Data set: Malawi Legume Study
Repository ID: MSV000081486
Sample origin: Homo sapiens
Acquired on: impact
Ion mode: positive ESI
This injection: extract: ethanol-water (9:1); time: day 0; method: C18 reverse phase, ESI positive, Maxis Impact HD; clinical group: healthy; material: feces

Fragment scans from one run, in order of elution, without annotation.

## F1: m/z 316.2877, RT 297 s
149.0594, 10000 | 316.2830, 4648 | 150.0590, 1324 | 280.2646, 935 | 280.1018, 857 | 105.0362, 779 | 159.0024, 779 | 195.0865, 753 | 292.1233, 753 | 139.1565, 701 | 125.1316, 675 | 191.9936, 675 | 279.1367, 675 | 293.0153, 675 | 182.0853, 623 | 192.9136, 623 | 176.0197, 571 | 176.1482, 571

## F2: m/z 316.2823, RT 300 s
149.0591, 10000 | 150.0612, 1425 | 299.2736, 1140 | 263.2422, 1114 | 288.0590, 907 | 97.0853, 829 | 173.0835, 829 | 270.1635, 803 | 298.2678, 803 | 290.1664, 777 | 108.0917, 751 | 165.1199, 674 | 260.0439, 648 | 256.2593, 622 | 84.9593, 596 | 222.2285, 596 | 83.0837, 570 | 99.0535, 518

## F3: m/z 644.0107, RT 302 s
644.0123, 10000 | 486.1616, 1085 | 203.9883, 982 | 175.0736, 956 | 317.0854, 878 | 360.0025, 827 | 339.0388, 775 | 217.0352, 750 | 484.3346, 750 | 606.5676, 750 | 149.0661, 723 | 413.9658, 723 | 151.1101, 698 | 571.1266, 698 | 642.0217, 698 | 217.1210, 672 | 599.5125, 646 | 603.8248, 646

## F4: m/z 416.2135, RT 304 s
119.0848, 10000 | 135.0794, 1259 | 120.0861, 1245 | 133.0643, 574 | 416.2182, 287 | 77.0419, 267 | 118.9021, 254 | 281.1402, 241 | 227.0114, 235 | 297.0034, 209 | 406.6577, 202

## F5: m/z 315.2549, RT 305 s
149.0598, 10000 | 279.2302, 3030 | 95.0866, 1724 | 280.2598, 1576 | 150.0651, 1453 | 272.1290, 961 | 85.0668, 911 | 121.0993, 837 | 165.0903, 837 | 113.0800, 788 | 264.0524, 764 | 263.9755, 739 | 97.0629, 690 | 97.1007, 690 | 159.0521, 690 | 166.0701, 690 | 238.8842, 665 | 233.0232, 616

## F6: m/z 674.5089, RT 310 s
117.0918, 10000 | 674.5052, 7778 | 657.4767, 5078 | 671.3919, 4126 | 367.2083, 3730 | 483.3598, 3650 | 497.0185, 3572 | 658.4668, 2856 | 297.2668, 2778 | 301.0060, 2778 | 536.5404, 2620 | 414.0814, 2539 | 182.0309, 2460 | 627.2160, 2460 | 407.3064, 2380 | 255.9071, 2301 | 498.1930, 2301 | 663.3877, 2301

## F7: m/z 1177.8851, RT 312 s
357.2792, 10000 | 785.5941, 3010 | 358.2831, 2289 | 786.5985, 1595 | 375.2894, 951 | 787.6025, 535 | 339.2670, 338 | 376.2906, 336 | 359.2879, 270 | 393.2992, 236 | 215.1800, 234

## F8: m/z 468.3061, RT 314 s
184.0744, 10000 | 468.3067, 4290 | 325.2743, 2388 | 125.0003, 2249 | 219.1028, 1281 | 294.3095, 1281 | 449.2459, 1211 | 253.1174, 1177 | 402.9688, 1177 | 349.3187, 1107 | 437.0145, 1072 | 466.2862, 1072 | 151.0139, 969 | 185.0698, 969 | 325.2244, 969 | 345.2145, 969 | 164.1409, 900 | 300.2573, 900

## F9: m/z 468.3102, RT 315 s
184.0718, 10000 | 468.3036, 8525 | 466.2865, 1022 | 466.3820, 620 | 444.2169, 603 | 306.9491, 569 | 76.0394, 536 | 185.0794, 536 | 313.3285, 503 | 345.0191, 486 | 464.2122, 486 | 279.1547, 469 | 125.9994, 452 | 326.2754, 452 | 449.2362, 452 | 354.2569, 435 | 111.0788, 402 | 159.1253, 385

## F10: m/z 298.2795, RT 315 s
280.2653, 10000 | 81.0724, 1554 | 281.2650, 1144 | 236.1630, 1085 | 173.0481, 1056 | 178.9756, 1027 | 203.0896, 1027 | 245.2318, 909 | 263.1985, 909 | 117.0689, 880 | 250.9399, 880 | 211.1893, 850 | 97.1011, 821 | 183.1005, 821 | 260.9284, 762 | 130.0541, 733 | 282.2783, 733 | 129.0509, 645

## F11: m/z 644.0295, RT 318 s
641.3046, 10000 | 602.0421, 6516 | 323.1570, 6214 | 144.1011, 5456 | 333.2129, 5302 | 376.0655, 5302 | 337.1033, 4851 | 207.0061, 4242 | 200.1356, 4093 | 286.0724, 4093 | 607.5375, 4093 | 317.0617, 3940 | 449.6904, 3940 | 530.2392, 3637 | 339.1365, 3486 | 619.8340, 3335 | 156.0805, 3183 | 448.7935, 3183

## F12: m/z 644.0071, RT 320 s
644.0081, 10000 | 317.0664, 1329 | 202.0577, 843 | 637.0251, 665 | 374.8243, 600 | 293.2177, 567 | 178.0875, 551 | 190.0182, 551 | 245.0372, 551 | 640.7095, 535 | 623.9288, 486 | 372.1161, 470 | 292.0992, 454 | 518.0137, 454 | 317.0055, 438 | 130.0531, 421 | 544.9463, 421 | 599.0289, 421

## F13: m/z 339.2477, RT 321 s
337.1048, 10000 | 339.2482, 3037 | 259.1693, 561 | 159.0179, 498 | 211.1056, 452 | 81.0712, 436 | 163.0791, 405 | 229.1081, 405 | 258.0200, 405 | 95.0879, 389 | 221.0391, 389 | 337.1642, 389 | 165.0786, 374 | 254.1380, 374 | 265.1282, 374 | 133.0980, 358 | 332.0258, 358 | 337.2022, 327

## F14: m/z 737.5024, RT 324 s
737.5018, 10000 | 184.0717, 4690 | 735.5740, 2156 | 734.5666, 1495 | 178.1206, 472 | 128.9546, 418 | 224.0432, 418 | 555.2264, 418 | 735.6277, 418 | 166.0861, 391 | 639.1200, 391 | 186.0824, 378 | 296.2271, 378 | 315.1010, 378 | 576.5232, 378 | 695.9855, 378 | 347.1286, 364 | 506.3399, 364

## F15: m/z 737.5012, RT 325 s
737.5023, 10000 | 184.0719, 3831 | 734.5715, 907 | 735.5704, 619 | 184.0409, 432 | 438.4458, 288 | 439.8143, 288 | 374.2365, 271 | 477.2044, 263 | 539.1669, 254 | 189.0498, 246 | 217.1429, 246 | 368.9155, 246 | 337.1066, 237 | 643.0145, 237 | 328.9481, 220 | 352.1104, 220 | 552.5309, 220

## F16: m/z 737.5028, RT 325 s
737.5024, 10000 | 184.0721, 1774 | 734.5616, 400 | 185.0770, 321 | 735.5360, 305 | 402.2459, 247 | 575.8896, 232 | 197.1180, 226 | 447.2882, 221 | 735.5769, 190 | 250.9599, 179 | 170.9712, 163 | 603.4250, 163 | 677.0204, 163 | 423.2040, 158 | 248.1409, 153 | 324.0291, 153 | 563.3941, 153

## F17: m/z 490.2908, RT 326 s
490.2855, 10000 | 431.2191, 7271 | 104.1076, 5840 | 146.9814, 2482 | 442.1858, 1153 | 407.0534, 1003 | 286.2434, 977 | 487.7901, 952 | 236.2432, 927 | 211.2094, 902 | 487.2852, 902 | 424.2056, 852 | 155.1128, 827 | 432.2161, 802 | 488.3029, 777 | 164.9739, 727 | 487.5308, 727 | 169.0322, 677

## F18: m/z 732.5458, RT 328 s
184.0719, 10000 | 732.5476, 6133 | 124.9974, 3518 | 175.1382, 2612 | 683.3995, 2312 | 465.3518, 2111 | 715.5126, 1959 | 591.5551, 1809 | 117.0889, 1709 | 243.0129, 1658 | 473.1541, 1608 | 293.2031, 1458 | 504.6512, 1458 | 609.2414, 1458 | 690.0768, 1458 | 187.0301, 1407 | 378.7723, 1356 | 303.1404, 1306

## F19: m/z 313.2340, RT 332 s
313.2364, 10000 | 149.0602, 5073 | 105.0359, 801 | 225.1098, 801 | 301.0127, 704 | 138.0683, 631 | 283.9970, 607 | 82.0742, 583 | 185.1001, 583 | 213.1294, 583 | 214.1029, 583 | 272.1485, 583 | 124.9900, 558 | 249.0661, 534 | 187.1074, 510 | 229.9524, 510 | 279.2325, 510 | 295.1473, 510

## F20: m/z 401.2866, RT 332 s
401.2894, 10000 | 399.3040, 1923 | 133.0631, 1368 | 369.0180, 1017 | 365.3189, 758 | 382.0292, 739 | 358.2347, 703 | 168.0744, 665 | 381.0139, 665 | 196.1385, 647 | 348.1432, 647 | 337.3376, 629 | 257.2114, 591 | 141.0172, 536 | 362.9695, 536 | 192.0326, 518 | 207.0326, 518 | 356.2266, 518

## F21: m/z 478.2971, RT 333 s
337.2727, 10000 | 338.2781, 2347 | 476.3035, 1042 | 337.2069, 611 | 306.2783, 486 | 96.0922, 458 | 109.1068, 458 | 123.1154, 458 | 148.9692, 458 | 378.2146, 458 | 339.2936, 444 | 338.9779, 431 | 338.2281, 417 | 125.0737, 403 | 201.9546, 403 | 251.9707, 389 | 373.1659, 375 | 87.0413, 361

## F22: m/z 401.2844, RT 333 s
401.2867, 10000 | 399.3109, 1350 | 177.0177, 1099 | 382.0131, 778 | 109.1088, 732 | 350.9640, 709 | 322.9413, 687 | 387.7605, 663 | 346.9890, 641 | 93.0646, 618 | 184.0751, 618 | 116.0329, 572 | 90.9465, 549 | 144.0986, 526 | 220.0832, 526 | 227.1504, 526 | 233.9782, 526 | 296.2847, 526

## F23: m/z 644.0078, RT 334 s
644.0120, 10000 | 317.0617, 2255 | 281.0388, 1272 | 616.3862, 915 | 520.2251, 870 | 448.8735, 826 | 466.2585, 826 | 243.0609, 759 | 269.1710, 714 | 117.9962, 692 | 641.8224, 692 | 251.9593, 670 | 211.1329, 648 | 300.2914, 603 | 314.9998, 603 | 399.9545, 603 | 287.3085, 580 | 455.3564, 580

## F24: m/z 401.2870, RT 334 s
401.2887, 10000 | 382.0108, 2812 | 399.3114, 2222 | 187.1471, 1077 | 255.1261, 1077 | 121.0686, 1042 | 220.9580, 1007 | 246.9912, 1007 | 177.0070, 972 | 248.1311, 972 | 226.0038, 938 | 243.9487, 903 | 357.0004, 903 | 179.0160, 868 | 265.9300, 868 | 368.2881, 868 | 170.0257, 833 | 126.0310, 798

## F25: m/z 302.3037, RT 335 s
282.2786, 10000 | 283.2854, 2211 | 284.2948, 1993 | 252.2681, 850 | 93.0675, 680 | 280.2173, 634 | 265.1407, 479 | 274.0762, 464 | 88.0392, 448 | 190.9853, 448 | 270.3263, 448 | 159.0653, 433 | 238.8820, 433 | 276.2746, 417 | 253.2771, 402 | 83.0854, 386 | 209.1270, 386 | 277.1061, 386

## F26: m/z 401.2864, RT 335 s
401.2880, 10000 | 399.3129, 2321 | 177.0171, 1765 | 339.2272, 1732 | 380.1054, 1177 | 89.0637, 1111 | 166.0573, 1046 | 393.9769, 980 | 353.0211, 915 | 351.9684, 883 | 383.2791, 883 | 140.9967, 784 | 197.0322, 784 | 297.2646, 784 | 87.1003, 751 | 115.9589, 751 | 158.9310, 751 | 366.9997, 751

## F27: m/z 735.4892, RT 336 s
184.0728, 10000 | 735.4819, 3652 | 732.5939, 1227 | 481.3483, 1168 | 184.1367, 1108 | 185.0749, 1108 | 171.0354, 1018 | 436.1419, 1018 | 337.9272, 928 | 186.0570, 898 | 548.3113, 898 | 116.0899, 839 | 425.2839, 839 | 733.6469, 839 | 419.0674, 808 | 674.1124, 808 | 311.1378, 778 | 337.1841, 748

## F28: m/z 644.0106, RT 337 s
644.0098, 10000 | 317.0632, 3843 | 557.2723, 2866 | 207.0046, 1661 | 616.3350, 1302 | 136.9226, 1205 | 154.9290, 1042 | 461.4973, 1042 | 598.3078, 1042 | 621.3246, 977 | 183.0089, 945 | 419.0013, 945 | 461.2018, 945 | 543.7982, 912 | 544.0158, 912 | 147.0057, 880 | 159.1134, 880 | 86.0742, 847

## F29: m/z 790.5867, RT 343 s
790.5828, 10000 | 168.0417, 5796 | 117.0919, 5327 | 184.0724, 5142 | 233.1757, 4673 | 773.5610, 4485 | 774.5524, 4299 | 451.6699, 3179 | 326.2498, 2991 | 175.1278, 2710 | 311.1599, 2710 | 550.5777, 2710 | 782.0536, 2710 | 330.8592, 2524 | 87.0432, 2430 | 310.1526, 2430 | 209.1067, 2336 | 296.1243, 2336

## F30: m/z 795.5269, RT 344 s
538.5182, 10000 | 539.5297, 3932 | 184.0712, 2960 | 227.1030, 2038 | 266.2798, 1845 | 326.3110, 1845 | 174.0319, 1651 | 348.9615, 1601 | 478.2938, 1601 | 133.0871, 1505 | 142.0087, 1407 | 549.5012, 1407 | 358.0252, 1311 | 745.3281, 1262 | 469.2164, 1213 | 540.7839, 1213 | 677.2859, 1213 | 679.7905, 1213

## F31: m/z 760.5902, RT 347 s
184.0739, 10000 | 760.5825, 4126 | 185.0774, 1159 | 104.1075, 1080 | 271.0189, 727 | 757.5491, 727 | 561.0693, 707 | 287.1415, 609 | 151.1159, 570 | 700.4737, 570 | 268.1334, 550 | 537.3030, 550 | 614.2011, 550 | 299.1276, 530 | 583.2753, 530 | 339.2298, 511 | 351.1585, 511 | 220.9222, 491

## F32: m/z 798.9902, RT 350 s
538.5206, 10000 | 542.3265, 3958 | 539.5269, 2678 | 483.2513, 2322 | 520.5090, 1697 | 540.5374, 1697 | 104.1058, 1428 | 795.5385, 1370 | 326.3141, 1190 | 360.6831, 1071 | 184.0756, 1012 | 262.0887, 982 | 542.2855, 982 | 468.7490, 863 | 541.0966, 863 | 274.9132, 804 | 121.0638, 744 | 180.1087, 744

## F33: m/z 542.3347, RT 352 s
483.2467, 10000 | 104.1062, 6403 | 146.9808, 1918 | 539.3151, 1855 | 484.2556, 1602 | 539.8163, 1235 | 540.3165, 997 | 86.0958, 989 | 337.2747, 690 | 105.1095, 637 | 338.2817, 629 | 483.1708, 491 | 394.6910, 452 | 485.2556, 452 | 502.3357, 337 | 125.0045, 307 | 524.3309, 276 | 391.2224, 253

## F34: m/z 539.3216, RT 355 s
539.3193, 10000 | 104.1052, 1826 | 483.2445, 1445 | 146.9830, 1022 | 537.2869, 782 | 86.0930, 739 | 484.2518, 652 | 176.9916, 468 | 311.8652, 446 | 339.2967, 435 | 184.0772, 402 | 351.1978, 391 | 180.9596, 326 | 146.0811, 315 | 354.0531, 315 | 138.0956, 304 | 200.9556, 304 | 93.0714, 293

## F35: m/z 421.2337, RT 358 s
421.2334, 10000 | 419.1838, 3184 | 355.2130, 1842 | 321.1390, 1578 | 180.9928, 1473 | 337.2061, 1448 | 184.0719, 1289 | 221.0595, 1289 | 325.1459, 1158 | 231.1334, 1132 | 406.2883, 1053 | 338.2153, 921 | 164.9913, 869 | 165.1031, 869 | 419.3108, 789 | 149.0078, 763 | 312.2251, 737 | 415.9410, 710

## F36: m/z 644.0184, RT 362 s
644.0140, 10000 | 317.0628, 3083 | 207.0067, 1052 | 498.2565, 927 | 109.0294, 767 | 483.5224, 731 | 281.0332, 713 | 575.5295, 695 | 313.2726, 660 | 540.0119, 606 | 257.2145, 588 | 605.7787, 570 | 330.6753, 553 | 358.9451, 535 | 541.2353, 535 | 575.3030, 535 | 625.3162, 535 | 560.1729, 517

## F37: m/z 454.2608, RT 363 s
313.2747, 10000 | 314.2772, 1693 | 436.2828, 1655 | 282.2776, 973 | 437.2755, 582 | 216.0616, 437 | 239.2500, 375 | 315.2762, 337 | 401.2662, 299 | 430.7805, 299 | 393.2367, 284 | 283.2766, 276 | 397.1849, 260 | 346.9226, 245 | 394.2401, 238 | 85.0999, 230 | 169.1926, 215 | 283.0924, 215

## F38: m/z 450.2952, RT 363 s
313.2758, 10000 | 450.2969, 3362 | 436.2850, 2271 | 278.2841, 1810 | 296.2942, 1552 | 279.2899, 1350 | 432.8203, 1121 | 137.1311, 920 | 436.1963, 833 | 255.0331, 804 | 281.1423, 804 | 282.2834, 804 | 372.2332, 804 | 432.2913, 804 | 386.2570, 776 | 118.9205, 747 | 175.0325, 690 | 388.0032, 690

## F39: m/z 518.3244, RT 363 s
518.3197, 10000 | 184.0733, 7808 | 104.1046, 2673 | 459.2471, 2228 | 146.9812, 1097 | 515.8259, 951 | 86.0976, 917 | 460.2494, 789 | 313.2775, 626 | 515.3210, 600 | 516.3159, 386 | 125.0032, 368 | 338.1134, 300 | 441.6801, 291 | 415.2200, 283 | 173.1194, 266 | 188.0699, 266 | 109.1023, 249

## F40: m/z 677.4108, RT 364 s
677.4090, 10000 | 538.5207, 3323 | 184.0751, 2603 | 536.5402, 2603 | 537.5511, 2261 | 674.4372, 1678 | 631.3902, 1506 | 181.1289, 1301 | 537.4825, 1199 | 515.0225, 1096 | 675.5244, 1096 | 637.3455, 1061 | 247.1709, 1027 | 496.3364, 1027 | 673.4763, 1027 | 109.0999, 993 | 335.1911, 993 | 87.0485, 891

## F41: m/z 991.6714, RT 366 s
496.3395, 10000 | 184.0737, 8374 | 991.6800, 6016 | 497.3462, 2610 | 518.3203, 1978 | 104.1052, 1842 | 478.3296, 745 | 498.3452, 639 | 313.2804, 556 | 496.2763, 534 | 185.0683, 421 | 519.3220, 361 | 146.9793, 331 | 186.0729, 301 | 673.7275, 278 | 642.4205, 263 | 198.0655, 248 | 587.1369, 248

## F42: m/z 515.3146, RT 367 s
459.2495, 10000 | 515.3196, 8057 | 104.1061, 6499 | 313.2754, 2422 | 460.2505, 1313 | 146.9807, 1214 | 86.0981, 1129 | 184.0744, 712 | 486.2805, 428 | 513.2995, 412 | 415.2258, 359 | 240.0933, 274 | 454.0719, 259 | 334.9526, 243 | 147.0409, 237 | 105.1058, 222 | 212.0473, 201

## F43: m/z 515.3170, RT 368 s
515.3191, 10000 | 459.2481, 9585 | 104.1060, 5522 | 313.2748, 1477 | 460.2541, 947 | 146.9815, 881 | 86.0947, 790 | 184.0754, 391 | 513.4773, 314 | 485.7807, 278 | 314.2772, 256 | 105.1108, 252 | 513.2919, 212

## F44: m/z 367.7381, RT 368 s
366.1347, 10000 | 275.1587, 6265 | 286.1613, 5933 | 184.0741, 3267 | 365.1424, 2932 | 104.1044, 2734 | 284.1577, 2734 | 228.9763, 2666 | 210.9726, 2467 | 167.0177, 2200 | 276.1581, 2200 | 297.1739, 2134 | 306.1636, 2134 | 127.0043, 2067 | 293.1609, 2067 | 277.1119, 1934 | 288.2881, 1934 | 172.9499, 1801

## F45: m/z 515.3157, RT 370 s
459.2491, 10000 | 104.1067, 8555 | 515.3167, 8062 | 146.9835, 2239 | 313.2755, 1733 | 460.2542, 1613 | 86.0933, 1035 | 184.0753, 1011 | 105.1099, 867 | 478.3263, 758 | 248.2773, 578 | 347.7794, 578 | 382.2152, 493 | 426.2424, 457 | 334.9559, 421 | 155.0069, 409 | 340.1516, 409 | 478.2571, 397

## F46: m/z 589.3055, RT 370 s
299.1387, 10000 | 301.1506, 3237 | 343.1683, 2817 | 303.1649, 2079 | 464.2116, 1852 | 180.1024, 1702 | 300.1464, 1536 | 518.3149, 1431 | 589.3007, 1355 | 587.2973, 1190 | 459.2460, 1099 | 197.1057, 903 | 299.0962, 858 | 297.1390, 738 | 515.3188, 738 | 519.3314, 677 | 104.1066, 663 | 211.1250, 663

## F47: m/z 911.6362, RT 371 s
518.3299, 10000 | 496.3435, 8281 | 907.6719, 5940 | 255.0852, 5783 | 459.2521, 5627 | 266.1100, 5470 | 501.3145, 5313 | 747.7149, 5313 | 446.6559, 5157 | 242.2945, 4843 | 627.2047, 4843 | 99.0817, 4691 | 105.1108, 4534 | 184.0763, 4534 | 243.0377, 4534 | 908.0919, 4534 | 515.3278, 4378 | 663.2228, 4378

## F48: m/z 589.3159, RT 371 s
299.1400, 10000 | 343.1661, 2856 | 303.1695, 2585 | 465.2227, 2109 | 518.3195, 1735 | 180.1029, 1666 | 464.2186, 1411 | 300.1369, 1327 | 301.1535, 1276 | 86.0953, 1038 | 181.1069, 1003 | 240.1257, 986 | 587.2925, 986 | 304.1765, 969 | 459.2530, 936 | 104.1071, 901 | 344.1687, 850 | 297.1190, 816

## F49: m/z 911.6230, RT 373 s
911.6293, 10000 | 184.0781, 1532 | 888.9362, 1282 | 460.2473, 1254 | 104.1023, 1142 | 388.1065, 1086 | 496.3401, 919 | 518.3224, 864 | 452.9005, 836 | 144.9477, 807 | 293.9358, 807 | 497.3517, 807 | 242.2887, 780 | 343.1498, 780 | 706.0207, 780 | 853.5753, 752 | 876.4027, 752 | 738.4146, 696

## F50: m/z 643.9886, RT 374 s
317.0668, 10000 | 428.7048, 8979 | 155.0165, 8368 | 274.0988, 7758 | 640.4433, 7758 | 340.0536, 7552 | 243.0231, 6937 | 281.0445, 6937 | 495.3022, 6737 | 104.1017, 6326 | 98.9827, 6121 | 641.2840, 6121 | 415.8608, 5921 | 518.3267, 5921 | 140.9971, 5716 | 608.1945, 5716 | 544.3468, 5510 | 168.0356, 5100

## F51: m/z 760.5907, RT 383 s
184.0739, 10000 | 760.5839, 1858 | 757.5672, 475 | 86.0938, 344 | 185.0705, 285 | 184.0402, 256 | 698.4827, 227 | 198.9726, 212 | 487.1692, 212

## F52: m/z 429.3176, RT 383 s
429.3204, 10000 | 141.0743, 1060 | 277.0941, 951 | 111.8543, 924 | 276.1872, 842 | 426.3652, 815 | 201.1518, 761 | 427.2069, 707 | 163.0858, 679 | 374.1798, 652 | 406.9211, 598 | 119.0846, 571 | 210.9701, 571 | 275.1862, 571 | 289.0789, 571 | 332.9463, 571 | 415.0243, 571 | 90.9768, 516

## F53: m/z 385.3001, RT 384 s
385.2970, 10000 | 123.0352, 1321 | 82.9437, 1186 | 367.3231, 970 | 85.0949, 944 | 189.1045, 944 | 79.0547, 916 | 256.1057, 916 | 85.0197, 862 | 148.0676, 782 | 383.2859, 755 | 134.0270, 701 | 331.2164, 701 | 133.0444, 674 | 145.1000, 674 | 357.2619, 674 | 202.1136, 647 | 139.1132, 593

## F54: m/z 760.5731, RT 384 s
184.0734, 10000 | 760.5844, 2590 | 757.5531, 720 | 185.0776, 530 | 124.9984, 480 | 551.4980, 298 | 297.0888, 273 | 365.3558, 248 | 299.1292, 240 | 178.1011, 232 | 104.1062, 224 | 313.0949, 224 | 724.5740, 224 | 697.4736, 215

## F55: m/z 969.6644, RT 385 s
969.6744, 10000 | 246.2618, 1279 | 353.6788, 1147 | 967.4913, 1147 | 967.5989, 1147 | 967.7742, 1049 | 459.7445, 951 | 839.5424, 951 | 279.1678, 918 | 168.0377, 853 | 286.9929, 853 | 418.8264, 853 | 175.0337, 820 | 81.0409, 787 | 790.9030, 787 | 955.7368, 787 | 931.9999, 754 | 795.5557, 721

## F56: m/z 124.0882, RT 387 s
124.0868, 10000 | 83.0615, 191

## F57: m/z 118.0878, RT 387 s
118.0861, 10000 | 118.1216, 1990 | 118.5208, 373

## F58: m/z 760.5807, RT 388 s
184.0737, 10000 | 760.5905, 2703 | 184.0463, 710 | 185.0741, 602 | 125.0012, 487 | 757.5599, 444 | 463.2358, 330 | 145.0564, 280 | 518.0143, 265 | 698.4788, 251 | 559.1428, 237 | 195.0134, 222 | 730.2947, 222 | 337.0933, 215 | 364.0083, 215 | 186.0576, 208 | 340.2339, 208 | 755.9124, 208

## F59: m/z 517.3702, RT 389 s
517.3724, 10000 | 184.0744, 7246 | 104.1062, 1713 | 85.1004, 1530 | 169.1199, 1284 | 86.0963, 1254 | 459.2452, 1162 | 146.9828, 1071 | 341.0995, 1071 | 203.0100, 1040 | 177.9690, 948 | 514.2275, 917 | 124.9962, 856 | 159.0119, 856 | 353.3174, 856 | 477.9962, 765 | 355.2203, 734 | 101.0729, 703

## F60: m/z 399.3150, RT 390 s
399.3108, 10000 | 85.0288, 1681 | 339.2243, 1350 | 296.9830, 1102 | 127.0433, 1047 | 316.0830, 964 | 367.0070, 881 | 98.9879, 854 | 366.3063, 854 | 289.2476, 744 | 201.1229, 717 | 107.0863, 661 | 149.9823, 634 | 388.0117, 634 | 85.0993, 579 | 197.0164, 579 | 279.2322, 579 | 397.3880, 579

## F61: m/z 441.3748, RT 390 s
441.3692, 10000 | 219.1627, 8125 | 155.0052, 6875 | 355.2178, 6499 | 266.2851, 6250 | 439.3028, 6123 | 121.0989, 6001 | 161.1306, 5625 | 270.2409, 5376 | 343.2178, 5376 | 95.0842, 5000 | 182.0761, 5000 | 423.3434, 5000 | 221.1886, 4624 | 383.1167, 4250 | 163.1508, 4126 | 215.1801, 4126 | 203.1898, 3999

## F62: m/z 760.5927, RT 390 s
184.0739, 10000 | 760.5886, 3198 | 185.0708, 403 | 757.5573, 329 | 184.0372, 254 | 697.4815, 242 | 757.5218, 229

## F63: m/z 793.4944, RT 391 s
538.5204, 10000 | 793.4910, 9722 | 184.0730, 1759 | 790.5465, 1698 | 87.0440, 1636 | 537.5068, 1327 | 203.1186, 1173 | 494.8869, 1049 | 789.5599, 1049 | 748.5319, 1019 | 121.0612, 988 | 219.2096, 957 | 259.1178, 957 | 460.2053, 957 | 266.2927, 926 | 730.4516, 926 | 104.1056, 895 | 326.3106, 895

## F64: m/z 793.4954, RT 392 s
793.4963, 10000 | 538.5239, 3235 | 790.5637, 886 | 104.1060, 793 | 790.5240, 731 | 185.1594, 715 | 747.4943, 700 | 791.5925, 700 | 184.0682, 638 | 329.1750, 622 | 538.2589, 606 | 213.1176, 591 | 789.5499, 576 | 537.4821, 560 | 174.0001, 529 | 337.1169, 451 | 642.7723, 451 | 791.3979, 451

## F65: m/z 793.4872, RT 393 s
793.4924, 10000 | 538.5192, 5571 | 747.4794, 2019 | 791.6049, 1726 | 791.4606, 1238 | 225.1659, 1172 | 791.3465, 1108 | 514.9067, 1075 | 308.3104, 1010 | 630.3036, 977 | 492.9496, 945 | 689.4413, 945 | 258.1613, 912 | 416.1514, 912 | 452.8703, 912 | 681.8521, 912 | 174.1232, 880 | 196.0083, 847

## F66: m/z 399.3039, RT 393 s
399.3098, 10000 | 85.0310, 1569 | 341.0759, 745 | 272.1471, 627 | 277.1285, 608 | 296.2924, 608 | 357.9972, 608 | 397.2514, 588 | 397.3151, 588 | 255.2250, 549 | 353.2618, 510 | 249.0396, 490 | 171.0462, 471 | 181.0154, 471 | 209.1178, 471 | 289.0996, 471 | 310.2939, 471 | 368.7467, 471

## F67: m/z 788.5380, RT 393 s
184.0734, 10000 | 788.5437, 3083 | 343.7246, 2634 | 185.0758, 2065 | 786.6136, 1917 | 168.0376, 1587 | 125.0029, 1437 | 524.4973, 1317 | 647.9075, 1048 | 88.0499, 869 | 494.9730, 869 | 525.5034, 839 | 227.2319, 808 | 87.0446, 778 | 225.2324, 778 | 283.0232, 688 | 747.5272, 688 | 151.0151, 659

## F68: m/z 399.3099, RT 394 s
399.3086, 10000 | 85.0283, 857 | 123.0787, 498 | 383.3390, 498 | 359.8962, 483 | 136.9344, 467 | 339.2247, 467 | 312.3145, 452 | 376.9998, 452 | 299.1378, 436 | 203.0490, 389 | 319.8714, 389 | 291.1570, 374 | 396.2791, 374 | 86.0965, 358 | 237.2204, 358 | 300.1075, 358 | 377.9987, 358

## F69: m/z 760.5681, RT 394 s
184.0722, 10000 | 125.0019, 528 | 757.5621, 296 | 756.5522, 290 | 185.0703, 274 | 146.9812, 232 | 698.5064, 216

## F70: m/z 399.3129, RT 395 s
399.3085, 10000 | 85.0265, 1212 | 357.0101, 803 | 264.9265, 742 | 240.2436, 500 | 379.2834, 500 | 174.0922, 485 | 111.1153, 470 | 123.0390, 470 | 316.9686, 470 | 325.2257, 470 | 341.2735, 454 | 284.2609, 439 | 96.0877, 424 | 127.0378, 409 | 355.2403, 394 | 379.0974, 394 | 339.2360, 379

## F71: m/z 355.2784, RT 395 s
355.2832, 10000 | 112.1068, 691 | 317.2165, 605 | 226.9525, 518 | 349.3043, 518 | 93.0354, 432 | 353.2363, 432 | 212.0085, 389 | 184.0763, 367 | 313.2875, 367 | 297.1488, 345

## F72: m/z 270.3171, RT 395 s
270.3148, 10000 | 254.2483, 806 | 116.0007, 676 | 133.1005, 632 | 253.1129, 632 | 123.0829, 588 | 97.9926, 566 | 225.1136, 545 | 167.0736, 501 | 211.0971, 436 | 125.1325, 414 | 230.9872, 414 | 224.9355, 392 | 251.2339, 392

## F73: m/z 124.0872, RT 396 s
124.0864, 10000 | 96.0432, 226

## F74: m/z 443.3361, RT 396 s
443.3358, 10000 | 425.2777, 318 | 252.9843, 308 | 355.0186, 308 | 176.9405, 290 | 247.2371, 280 | 155.0124, 262 | 329.1858, 262 | 257.2193, 215 | 281.1519, 215 | 440.2623, 215 | 217.8772, 206 | 357.2319, 206 | 357.2872, 206 | 402.0287, 206 | 310.7407, 196 | 406.3076, 196 | 259.0107, 187
